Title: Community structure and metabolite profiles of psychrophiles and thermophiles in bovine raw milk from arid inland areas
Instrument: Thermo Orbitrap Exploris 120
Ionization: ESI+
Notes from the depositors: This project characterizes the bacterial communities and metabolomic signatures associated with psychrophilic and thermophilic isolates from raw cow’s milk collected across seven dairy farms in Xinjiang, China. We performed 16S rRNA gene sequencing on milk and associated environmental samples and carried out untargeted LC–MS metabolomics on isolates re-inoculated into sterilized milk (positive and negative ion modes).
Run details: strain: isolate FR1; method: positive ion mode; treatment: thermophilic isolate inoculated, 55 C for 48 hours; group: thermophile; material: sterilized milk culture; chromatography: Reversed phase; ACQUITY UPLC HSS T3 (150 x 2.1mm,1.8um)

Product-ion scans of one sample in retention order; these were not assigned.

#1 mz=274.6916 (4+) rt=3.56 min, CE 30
123.1173 (100) | 140.7798 (24) | 143.0950 (40) | 146.1189 (25) | 184.1349 (30) | 193.1387 (34) |
199.7631 (23) | 202.1089 (73) | 231.6919 (24) | 302.1963 (28) | 332.7853 (27) | 345.2393 (34) |
506.3666 (27)

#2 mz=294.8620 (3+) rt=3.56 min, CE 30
114.5655 (13) | 123.1172 (71) | 143.0946 (93) | 143.5960 (15) | 145.0500 (16) | 156.1028 (7) |
159.0657 (14) | 162.0766 (15) | 184.1340 (21) | 190.1251 (12) | 202.1081 (100) | 203.1120 (11) |
216.1237 (48) | 227.1399 (13) | 245.1504 (25) | 250.1553 (35) | 250.6578 (7) | 284.1862 (7) |
302.1976 (33) | 324.2176 (9) | 416.2302 (9) | 459.2691 (10)

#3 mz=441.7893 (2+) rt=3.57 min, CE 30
123.1174 (59) | 159.0645 (12) | 184.1342 (31) | 184.1694 (26) | 202.1082 (54) | 216.1241 (100) |
234.1766 (24) | 245.1506 (13) | 250.1565 (10) | 284.1877 (16) | 284.6844 (84) | 285.1853 (37) |
291.1949 (12) | 302.1983 (13) | 334.7287 (58) | 335.2303 (18) | 367.2622 (10) | 391.7445 (23) |
441.7906 (14) | 485.2880 (24) | 528.3333 (11) | 585.3801 (37)

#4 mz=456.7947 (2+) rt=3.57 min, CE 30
102.0916 (100) | 123.1172 (42) | 128.1078 (6) | 146.1181 (6) | 184.1697 (11) | 202.1081 (34) |
234.1788 (5) | 246.1341 (24) | 265.1623 (5) | 284.1855 (12) | 285.1823 (6) | 306.1975 (11) |
346.1501 (14) | 356.7432 (7) | 406.7499 (8) | 428.2323 (7) | 446.2392 (6) | 456.7937 (10) |
529.3093 (7) | 629.3107 (10) | 729.4200 (24) | 730.4233 (9)

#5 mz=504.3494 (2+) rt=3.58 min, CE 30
123.1172 (74) | 140.1438 (100) | 184.1699 (20) | 202.1079 (82) | 234.1792 (18) | 284.1865 (49) |
285.1821 (18) | 312.7160 (24) | 313.2175 (17) | 334.7289 (84) | 341.2447 (86) | 353.7565 (27) |
354.2565 (25) | 375.7696 (18) | 485.2878 (56) | 486.2923 (19) | 504.3456 (34) | 541.3511 (16) |
585.3782 (56) | 586.3794 (20) | 824.5248 (42) | 825.5284 (18)

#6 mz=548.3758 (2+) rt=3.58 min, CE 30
123.1178 (52) | 166.1599 (30) | 184.1707 (60) | 202.1091 (58) | 284.1843 (45) | 397.7817 (61) |
548.3707 (100) | 912.5845 (66)

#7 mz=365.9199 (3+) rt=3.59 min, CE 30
123.1179 (100) | 131.6440 (26) | 146.1185 (38) | 150.1402 (29) | 193.1397 (46) | 202.1090 (91) |
215.1527 (54) | 230.7076 (33) | 246.1353 (35) | 480.8634 (30) | 547.4091 (28)

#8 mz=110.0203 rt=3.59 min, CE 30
42.0340 (21) | 77.9989 (47) | 87.0042 (100) | 88.0044 (11) | 110.0203 (19)

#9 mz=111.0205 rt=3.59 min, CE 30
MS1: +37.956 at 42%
42.0340 (18) | 77.9990 (32) | 87.0043 (100) | 88.0044 (24) | 89.0021 (6) | 96.0095 (4) |
97.0098 (7)

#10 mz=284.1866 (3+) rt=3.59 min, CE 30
95.0862 (5) | 102.0917 (6) | 114.5659 (14) | 123.1172 (74) | 124.1208 (8) | 143.0946 (100) |
143.5965 (13) | 145.0502 (18) | 156.1026 (17) | 162.0769 (9) | 184.1339 (16) | 184.6357 (8) |
190.1255 (15) | 202.1081 (94) | 203.1125 (6) | 227.1405 (16) | 228.1237 (8) | 243.1482 (8) |
245.1512 (22) | 264.6701 (5) | 284.1872 (8) | 402.2137 (13)

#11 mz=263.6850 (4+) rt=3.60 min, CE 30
114.5654 (10) | 123.1173 (100) | 124.1205 (9) | 143.0945 (37) | 143.5961 (7) | 145.0499 (21) |
162.0770 (8) | 164.6104 (11) | 184.1346 (7) | 193.1391 (83) | 193.6408 (18) | 202.1081 (88) |
203.1114 (7) | 227.1402 (7) | 234.1775 (11) | 245.1502 (11) | 284.1883 (10) | 293.1917 (8) |
302.1971 (49) | 303.2019 (6) | 324.2176 (11) | 345.2401 (22)

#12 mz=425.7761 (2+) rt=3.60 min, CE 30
123.1172 (45) | 143.0945 (8) | 162.0761 (5) | 184.1338 (30) | 184.6358 (5) | 202.1081 (48) |
245.1507 (7) | 264.6686 (12) | 284.1870 (15) | 284.6843 (100) | 285.1856 (37) | 285.6875 (6) |
297.6916 (10) | 367.2598 (7) | 384.7372 (43) | 385.2376 (15) | 425.7763 (36) | 485.2867 (16) |
528.3286 (12) | 567.3671 (5) | 728.4343 (8)

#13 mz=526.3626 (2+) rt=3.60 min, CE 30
123.1172 (92) | 128.1074 (25) | 166.1593 (29) | 184.1702 (60) | 202.1080 (91) | 284.1868 (45) |
284.6839 (20) | 285.1841 (30) | 302.1969 (25) | 334.7287 (61) | 335.2313 (34) | 375.7680 (100) |
376.2687 (41) | 385.2715 (51) | 476.3176 (44) | 476.8192 (20) | 485.2861 (63) | 526.3625 (60) |
567.3635 (32) | 585.3768 (59) | 868.5560 (98) | 869.5565 (52)

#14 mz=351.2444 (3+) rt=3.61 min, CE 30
123.1172 (87) | 143.0951 (13) | 145.0502 (8) | 184.1337 (16) | 184.1698 (12) | 193.1390 (80) |
193.6410 (20) | 202.1080 (100) | 234.1786 (23) | 245.1508 (11) | 284.1870 (27) | 284.6836 (21) |
285.1849 (9) | 302.1971 (43) | 324.2172 (17) | 334.7287 (40) | 335.2315 (9) | 345.2400 (14) |
385.2776 (13) | 434.7816 (9) | 485.2857 (21) | 585.3750 (25)

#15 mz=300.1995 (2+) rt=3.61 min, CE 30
81.0701 (16) | 84.0809 (7) | 99.0444 (7) | 102.0916 (100) | 115.0393 (5) | 123.1172 (66) |
124.1208 (5) | 143.0947 (5) | 159.0657 (20) | 176.0920 (5) | 193.1391 (27) | 193.6405 (6) |
202.1080 (23) | 216.1237 (79) | 217.1273 (8) | 300.1996 (8) | 302.1971 (42) | 303.2012 (8) |
324.2168 (5) | 416.2294 (21) | 417.2318 (5) | 424.3076 (6)

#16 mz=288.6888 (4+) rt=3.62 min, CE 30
123.1177 (63) | 143.0946 (44) | 145.0501 (32) | 159.1679 (16) | 193.1396 (26) | 202.1077 (100) |
445.2503 (16) | 560.7286 (16)

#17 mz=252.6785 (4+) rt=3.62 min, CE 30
114.5655 (9) | 123.1172 (100) | 124.1207 (11) | 140.1440 (21) | 142.5971 (9) | 143.0945 (27) |
145.0501 (19) | 162.0764 (8) | 171.1259 (59) | 171.6276 (13) | 184.1344 (8) | 193.0871 (11) |
193.1391 (43) | 193.6409 (10) | 202.1080 (73) | 203.1111 (11) | 258.1710 (42) | 284.1856 (9) |
301.2128 (10) | 302.1958 (18) | 324.2166 (9) | 345.2384 (10)

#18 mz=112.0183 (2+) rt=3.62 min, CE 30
70.9423 (5) | 78.9992 (8) | 79.4980 (6) | 79.9972 (5) | 88.0045 (100) | 88.5031 (23) |
89.0021 (55) | 90.0010 (5) | 90.5070 (7) | 91.5048 (6) | 97.0098 (29) | 98.0075 (20) |
99.5125 (40) | 100.0125 (7) | 100.5101 (24) | 112.0184 (4) | 115.9640 (11) | 117.9597 (6) |
133.9750 (7) | 135.9708 (5) | 138.9807 (5)

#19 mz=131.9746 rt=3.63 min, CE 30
86.0967 (100) | 88.0042 (8) | 89.9403 (5) | 107.9507 (4) | 113.9637 (4)

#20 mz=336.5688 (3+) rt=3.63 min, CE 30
119.3498 (16) | 123.1174 (77) | 127.0221 (12) | 140.1439 (24) | 162.0770 (16) | 171.1261 (77) |
171.6287 (14) | 182.8583 (13) | 184.1341 (29) | 193.1395 (37) | 202.1084 (100) | 203.1134 (12) |
258.1708 (43) | 259.2067 (13) | 302.1976 (13) | 312.7153 (18) | 799.5142 (13)

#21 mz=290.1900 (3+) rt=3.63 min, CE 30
102.0913 (100) | 123.1170 (84) | 145.0503 (24) | 171.1270 (38) | 202.1090 (76) | 258.1698 (22) |
621.7446 (17)

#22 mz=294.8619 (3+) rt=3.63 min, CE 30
95.0860 (7) | 102.0916 (92) | 114.5654 (9) | 123.1172 (100) | 124.1203 (8) | 143.0945 (57) |
143.5962 (7) | 145.0499 (16) | 156.1031 (7) | 159.0652 (11) | 164.6103 (7) | 193.1390 (53) |
193.6407 (10) | 202.1080 (94) | 216.1237 (49) | 245.1515 (11) | 284.1865 (8) | 302.1969 (43) |
303.2013 (7) | 324.2180 (13) | 345.2382 (20) | 416.2298 (9)

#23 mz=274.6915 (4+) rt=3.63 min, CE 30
114.5657 (19) | 123.1174 (100) | 143.0948 (29) | 145.0502 (34) | 146.1183 (23) | 193.1392 (36) |
202.1087 (83) | 211.3398 (18) | 215.1533 (38) | 246.1370 (24) | 294.3898 (21) | 302.1972 (47) |
308.4169 (20) | 345.2407 (23) | 346.2240 (19)

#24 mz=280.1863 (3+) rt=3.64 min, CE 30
95.0860 (12) | 102.0918 (10) | 114.5658 (16) | 123.1171 (100) | 124.1208 (15) | 140.1436 (34) |
142.5978 (10) | 143.0943 (59) | 145.0499 (11) | 149.0237 (43) | 159.0655 (14) | 171.1257 (60) |
171.6283 (16) | 202.1079 (80) | 216.1241 (49) | 227.1404 (11) | 245.1513 (15) | 258.1711 (82) |
259.1760 (11) | 301.2133 (11) | 324.2184 (12) | 416.2304 (10)

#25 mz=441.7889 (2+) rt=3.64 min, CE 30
102.0916 (100) | 115.0391 (5) | 123.1172 (47) | 128.1078 (6) | 159.0655 (6) | 202.1080 (35) |
216.1237 (57) | 217.1271 (6) | 234.1781 (12) | 284.1867 (18) | 284.6841 (6) | 285.1843 (8) |
334.7289 (34) | 335.2296 (12) | 385.2701 (8) | 441.7881 (5) | 485.2866 (24) | 486.2888 (7) |
585.3764 (16) | 586.3818 (5) | 628.4119 (4) | 699.4089 (13)

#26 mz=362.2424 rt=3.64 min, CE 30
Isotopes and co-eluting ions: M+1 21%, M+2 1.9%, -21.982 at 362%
362.2425 (100)

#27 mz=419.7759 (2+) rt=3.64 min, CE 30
99.0562 (12) | 123.1171 (87) | 140.1442 (25) | 150.2404 (12) | 166.1611 (15) | 171.1263 (30) |
202.1084 (93) | 203.1119 (12) | 212.1656 (34) | 216.1238 (100) | 245.1511 (12) | 258.1700 (18) |
284.1892 (30) | 312.7157 (61) | 313.2182 (29) | 341.2447 (25) | 423.3222 (25) | 485.2874 (33) |
532.2507 (13) | 541.3480 (28) | 579.0009 (13) | 584.3983 (14)

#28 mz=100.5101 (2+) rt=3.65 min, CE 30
53.7086 (8) | 55.0546 (16) | 56.9650 (21) | 58.3611 (8) | 59.0604 (67) | 60.0446 (18) |
70.0128 (43) | 79.0181 (100) | 79.0230 (13) | 88.0234 (21) | 152.9821 (9)

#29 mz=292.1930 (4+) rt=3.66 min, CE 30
123.0326 (19) | 123.1176 (75) | 142.5990 (21) | 143.0950 (43) | 146.8572 (16) | 193.1390 (30) |
202.1080 (100) | 216.1250 (29) | 243.1502 (17) | 245.1510 (19) | 250.1549 (19) | 302.1952 (22)

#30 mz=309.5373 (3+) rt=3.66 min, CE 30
102.0919 (41) | 114.5656 (25) | 123.1172 (100) | 143.0947 (61) | 146.1189 (29) | 159.0662 (23) |
164.6102 (22) | 193.1390 (16) | 202.1073 (78) | 212.5774 (16) | 215.1518 (24) | 215.6559 (14) |
216.1245 (53) | 230.9892 (15) | 346.2239 (42) | 347.2287 (19) | 375.3448 (18) | 389.2694 (15) |
565.1138 (18) | 607.8229 (18)

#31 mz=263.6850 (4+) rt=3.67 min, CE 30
114.5655 (12) | 123.1173 (100) | 124.1208 (10) | 143.0946 (48) | 145.0502 (20) | 162.0770 (8) |
164.6102 (12) | 184.1346 (9) | 193.1392 (97) | 193.6402 (20) | 202.1082 (96) | 203.1122 (9) |
227.1397 (8) | 234.1792 (12) | 243.1465 (8) | 245.1515 (14) | 284.1864 (13) | 293.1932 (8) |
302.1976 (46) | 303.2008 (8) | 324.2184 (16) | 345.2400 (23)

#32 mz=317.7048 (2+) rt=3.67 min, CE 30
69.1843 (26) | 69.5081 (26) | 70.0656 (50) | 89.0601 (83) | 110.5811 (55) | 114.0917 (50) |
132.1025 (76) | 176.1286 (100) | 220.1565 (51) | 264.1823 (70) | 302.5055 (29) | 308.2086 (30) |
458.2961 (48) | 459.2979 (27) | 502.3223 (77) | 546.3500 (28)

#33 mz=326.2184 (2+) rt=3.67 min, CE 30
77.4884 (40) | 89.0600 (54) | 110.5812 (99) | 132.1020 (43) | 176.1290 (100) | 210.9080 (42) |
235.1199 (36) | 264.1819 (61) | 343.7514 (45) | 502.3214 (80) | 546.3456 (54)

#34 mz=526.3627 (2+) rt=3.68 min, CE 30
123.1173 (83) | 128.1076 (23) | 184.1703 (62) | 202.1082 (79) | 284.1865 (46) | 285.1840 (35) |
302.1965 (24) | 325.7248 (22) | 334.7292 (71) | 335.2302 (31) | 375.7679 (91) | 376.2699 (47) |
385.2717 (42) | 467.3501 (26) | 476.3179 (41) | 476.8216 (21) | 485.2874 (53) | 526.3619 (60) |
567.3649 (32) | 585.3770 (52) | 868.5551 (100) | 869.5582 (46)

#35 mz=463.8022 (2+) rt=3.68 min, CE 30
102.0920 (59) | 120.2187 (21) | 122.8106 (18) | 123.1174 (72) | 146.1184 (35) | 202.1095 (44) |
203.7610 (18) | 216.1236 (100) | 217.1739 (19) | 257.0056 (20) | 260.1510 (21) | 306.6978 (26) |
356.7408 (50) | 441.9374 (27) | 629.4025 (28) | 842.1647 (21)

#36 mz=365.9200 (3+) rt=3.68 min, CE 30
123.1171 (100) | 192.8275 (24) | 193.1399 (30) | 202.1084 (82) | 215.1530 (64) | 288.2843 (26) |
324.2188 (32) | 346.2254 (26) | 400.6159 (28)

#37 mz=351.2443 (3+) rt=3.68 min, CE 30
123.1172 (92) | 143.0944 (19) | 145.0506 (10) | 184.1341 (15) | 184.1699 (13) | 193.1392 (75) |
193.6412 (13) | 202.1082 (100) | 234.1782 (21) | 245.1506 (10) | 284.1869 (27) | 284.6850 (22) |
285.1856 (16) | 302.1978 (43) | 324.2178 (20) | 334.7289 (39) | 335.2297 (16) | 345.2401 (14) |
385.2790 (10) | 434.7801 (11) | 485.2893 (18) | 585.3739 (23)

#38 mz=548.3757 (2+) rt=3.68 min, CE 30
123.1170 (64) | 146.1184 (100) | 237.3872 (37) | 324.2196 (42) | 397.7799 (82) | 431.3372 (39) |
548.3771 (60) | 1069.6687 (43)

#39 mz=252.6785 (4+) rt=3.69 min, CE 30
115.3291 (14) | 123.1174 (100) | 140.1439 (24) | 143.0947 (24) | 145.0502 (26) | 171.1254 (64) |
193.1402 (15) | 198.5936 (15) | 202.1080 (84) | 245.1497 (24) | 258.1716 (38) | 286.4852 (15) |
302.1989 (20) | 345.2383 (16) | 433.0747 (14) | 709.9109 (15)

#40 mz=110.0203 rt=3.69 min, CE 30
42.0340 (18) | 77.9990 (35) | 87.0043 (100) | 88.0045 (9) | 96.0097 (5)

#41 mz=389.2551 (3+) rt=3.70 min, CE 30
123.1173 (100) | 133.0866 (33) | 143.0944 (49) | 143.5955 (25) | 184.1347 (28) | 193.1394 (30) |
193.6397 (16) | 202.1081 (75) | 216.1243 (56) | 264.2698 (15) | 284.1862 (19) | 284.5157 (18) |
284.6852 (32) | 285.1848 (35) | 334.7305 (18) | 585.3846 (22) | 585.5019 (16) | 603.2633 (17)

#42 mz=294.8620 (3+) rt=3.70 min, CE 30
102.0917 (58) | 114.5657 (15) | 123.1172 (100) | 140.1435 (11) | 142.5972 (11) | 143.0947 (56) |
143.5967 (11) | 145.0504 (19) | 159.0659 (17) | 164.6105 (14) | 184.1342 (14) | 193.1392 (57) |
193.6405 (9) | 202.1080 (98) | 203.1119 (12) | 216.1236 (49) | 245.1512 (17) | 253.8826 (12) |
302.1973 (36) | 303.2007 (9) | 324.2196 (11) | 345.2405 (16)

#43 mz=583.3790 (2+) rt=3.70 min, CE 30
123.1175 (56) | 184.1712 (33) | 202.1083 (33) | 216.1236 (100) | 284.1873 (24) | 284.6846 (26) |
285.1836 (13) | 298.2032 (15) | 325.7234 (19) | 334.7304 (20) | 375.7691 (26) | 385.2685 (20) |
432.7843 (13) | 443.8652 (13) | 476.3187 (19) | 485.2859 (42) | 567.3722 (14) | 585.3741 (18) |
868.5539 (20) | 1008.8558 (14) | 1090.2369 (13) | 1142.0293 (15)

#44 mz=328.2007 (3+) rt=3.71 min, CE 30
114.5654 (9) | 123.1173 (64) | 124.1211 (6) | 143.0947 (73) | 143.5961 (12) | 145.0503 (18) |
156.1027 (7) | 159.0663 (9) | 162.0766 (8) | 184.1337 (13) | 190.1254 (10) | 202.1083 (100) |
203.1111 (9) | 216.1241 (32) | 227.1387 (10) | 243.1470 (14) | 245.1505 (16) | 250.1567 (9) |
284.1873 (6) | 324.2181 (8) | 402.2124 (11) | 416.2279 (8)

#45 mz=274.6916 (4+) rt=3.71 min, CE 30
123.1169 (100) | 139.8470 (21) | 143.0949 (36) | 193.1394 (36) | 202.1087 (82) | 215.1522 (38) |
246.1336 (26) | 276.6274 (20) | 302.1965 (34) | 382.4271 (19) | 458.0970 (20)

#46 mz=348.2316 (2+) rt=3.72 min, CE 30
79.5626 (22) | 88.6463 (20) | 89.0601 (77) | 110.5812 (74) | 114.0923 (38) | 132.1023 (40) |
176.1286 (100) | 183.7955 (21) | 220.1542 (26) | 264.1800 (29) | 308.2077 (33) | 439.9408 (20) |
458.2971 (19) | 473.5660 (17) | 502.3234 (55) | 546.3528 (94) | 547.3450 (20) | 590.3817 (43)

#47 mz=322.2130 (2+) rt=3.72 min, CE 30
78.8385 (16) | 81.0702 (19) | 99.0437 (20) | 102.0919 (52) | 104.4414 (19) | 106.0866 (27) |
123.1173 (79) | 146.1182 (56) | 202.1080 (62) | 215.1519 (100) | 215.6560 (25) | 216.1245 (48) |
246.1340 (19) | 346.2222 (22) | 367.3463 (17) | 368.2431 (17) | 462.9915 (17) | 522.1691 (20)

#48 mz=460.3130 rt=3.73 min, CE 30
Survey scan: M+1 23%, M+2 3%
89.0599 (100) | 133.0863 (50) | 152.3433 (10) | 261.7115 (11)

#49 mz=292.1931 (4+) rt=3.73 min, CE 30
123.1173 (92) | 124.1206 (7) | 143.0946 (67) | 143.5962 (8) | 145.0502 (18) | 159.0650 (9) |
162.0764 (8) | 184.1335 (18) | 193.1391 (39) | 193.6418 (9) | 202.1082 (100) | 203.1116 (9) |
216.1241 (38) | 227.1399 (12) | 243.1477 (9) | 245.1502 (19) | 250.1556 (16) | 284.1860 (11) |
302.1973 (22) | 324.2188 (8) | 345.2389 (10) | 416.2297 (8)

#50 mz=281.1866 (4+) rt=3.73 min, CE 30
123.1174 (100) | 127.3114 (16) | 127.6859 (16) | 143.0947 (62) | 145.0506 (34) | 171.1266 (66) |
177.1127 (19) | 202.1081 (77) | 208.4107 (17) | 216.1248 (23) | 258.1708 (45) | 526.8943 (18) |
610.4021 (18) | 746.0165 (17)

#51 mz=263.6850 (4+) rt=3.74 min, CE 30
114.5656 (10) | 123.1174 (100) | 124.1207 (12) | 128.1077 (7) | 143.0946 (41) | 145.0503 (22) |
162.0767 (9) | 164.6093 (13) | 184.1343 (8) | 193.1392 (82) | 193.6413 (19) | 202.1083 (91) |
203.1116 (9) | 227.1395 (9) | 234.1785 (10) | 243.1472 (7) | 245.1523 (14) | 284.1851 (13) |
302.1979 (53) | 303.2027 (9) | 324.2186 (14) | 345.2407 (22)

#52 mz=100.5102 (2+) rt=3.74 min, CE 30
55.0181 (12) | 56.9651 (20) | 59.0606 (96) | 67.5103 (32) | 70.0131 (35) | 75.1555 (10) |
79.0182 (100) | 88.0233 (19) | 129.2222 (10) | 150.1422 (12) | 179.3958 (10) | 189.9958 (10)

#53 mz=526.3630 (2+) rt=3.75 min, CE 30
123.1172 (96) | 128.1072 (28) | 184.1701 (70) | 202.1080 (81) | 284.1869 (53) | 285.1828 (37) |
302.1981 (33) | 325.7234 (28) | 334.7287 (80) | 335.2310 (31) | 375.7683 (100) | 376.2696 (36) |
385.2711 (55) | 467.3474 (24) | 476.3168 (51) | 476.8200 (24) | 485.2874 (64) | 526.3649 (69) |
567.3678 (38) | 585.3764 (55) | 868.5552 (100) | 869.5577 (58)

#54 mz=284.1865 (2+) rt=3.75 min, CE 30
81.0701 (22) | 101.6171 (7) | 102.0910 (8) | 104.5621 (8) | 123.1174 (70) | 143.0945 (13) |
145.0496 (16) | 157.4036 (7) | 202.1082 (100) | 203.1109 (12) | 219.0203 (8) | 236.0264 (9) |
243.1475 (73) | 243.6498 (19) | 284.1875 (42) | 445.2539 (26)

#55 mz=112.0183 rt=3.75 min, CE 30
42.0340 (28) | 78.9991 (10) | 79.9969 (6) | 88.0045 (100) | 89.0022 (54) | 97.0098 (28) |
98.0075 (16) | 100.0122 (7)

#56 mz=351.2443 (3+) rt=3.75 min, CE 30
123.1173 (79) | 143.0945 (61) | 143.5962 (12) | 145.0500 (10) | 184.1343 (17) | 184.1699 (10) |
193.1390 (45) | 202.1082 (100) | 203.1121 (10) | 216.1236 (23) | 234.1783 (12) | 245.1510 (10) |
250.1548 (14) | 284.1865 (18) | 284.6848 (14) | 285.1856 (10) | 302.1976 (32) | 324.2184 (15) |
334.7293 (26) | 345.2390 (10) | 485.2855 (14) | 585.3752 (18)

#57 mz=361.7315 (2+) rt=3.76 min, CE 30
89.0601 (98) | 110.5816 (58) | 114.0921 (97) | 126.6946 (24) | 132.1027 (56) | 132.5936 (25) |
140.6731 (22) | 176.1286 (77) | 224.3090 (25) | 264.1811 (40) | 303.1407 (24) | 305.1149 (24) |
308.2079 (52) | 352.2354 (71) | 396.2549 (34) | 397.2628 (25) | 440.2900 (25) | 502.3229 (38) |
546.3494 (62) | 590.3779 (100) | 591.3815 (29) | 634.4001 (42)

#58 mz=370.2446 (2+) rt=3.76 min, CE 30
79.5628 (13) | 89.0600 (95) | 110.5811 (65) | 114.0917 (56) | 132.1024 (43) | 133.0862 (19) |
176.1288 (100) | 202.1085 (14) | 220.1554 (30) | 264.1814 (33) | 308.2068 (34) | 352.2341 (35) |
396.2609 (21) | 440.2890 (15) | 502.3233 (42) | 546.3506 (81) | 547.3552 (25) | 590.3768 (100) |
591.3796 (29) | 634.4022 (44) | 635.4060 (12) | 722.4574 (14)

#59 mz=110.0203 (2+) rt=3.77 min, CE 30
77.9990 (39) | 87.0042 (100) | 87.5056 (6) | 88.0044 (9) | 89.5070 (16) | 98.5123 (23) |
99.5125 (5) | 110.0204 (5) | 113.9640 (23) | 131.9746 (11)

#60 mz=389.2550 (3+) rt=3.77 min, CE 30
123.1171 (86) | 143.0950 (37) | 143.5963 (19) | 159.0657 (26) | 162.0780 (13) | 184.1344 (38) |
193.1398 (62) | 200.2491 (13) | 202.1087 (100) | 216.1232 (67) | 250.1558 (16) | 250.6555 (15) |
255.2861 (15) | 265.5144 (14) | 284.1874 (23) | 284.6851 (38) | 285.1850 (21) | 302.1980 (18) |
324.2194 (26) | 334.7348 (19) | 758.4623 (15) | 815.7138 (16)

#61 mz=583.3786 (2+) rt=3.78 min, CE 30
123.1172 (53) | 166.1597 (13) | 184.1703 (17) | 202.1080 (42) | 216.1239 (100) | 217.1275 (10) |
284.1867 (21) | 284.6847 (21) | 285.1823 (23) | 298.2018 (12) | 325.7243 (22) | 334.7285 (23) |
375.7680 (19) | 376.2686 (14) | 385.2713 (13) | 426.2748 (10) | 432.7861 (10) | 476.3203 (19) |
485.2872 (29) | 567.3631 (12) | 585.3754 (18) | 868.5547 (15)

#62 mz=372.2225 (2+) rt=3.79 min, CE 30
89.0602 (45) | 103.0394 (75) | 123.1169 (50) | 129.0546 (27) | 133.0868 (30) | 142.4957 (24) |
143.0947 (100) | 177.5805 (26) | 186.2687 (22) | 189.0777 (27) | 202.1084 (59) | 216.1238 (41) |
246.1366 (64) | 336.1084 (31) | 725.5848 (24)

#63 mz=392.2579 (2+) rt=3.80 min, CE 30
89.0602 (66) | 97.6252 (16) | 110.5815 (69) | 114.0922 (52) | 132.1025 (47) | 133.0869 (16) |
149.0238 (77) | 176.1285 (89) | 264.1813 (29) | 308.2084 (34) | 352.2365 (26) | 396.2607 (36) |
440.2879 (21) | 502.3303 (17) | 546.3557 (35) | 590.3779 (58) | 591.3792 (27) | 634.4041 (100) |
635.4128 (31) | 678.4220 (32)
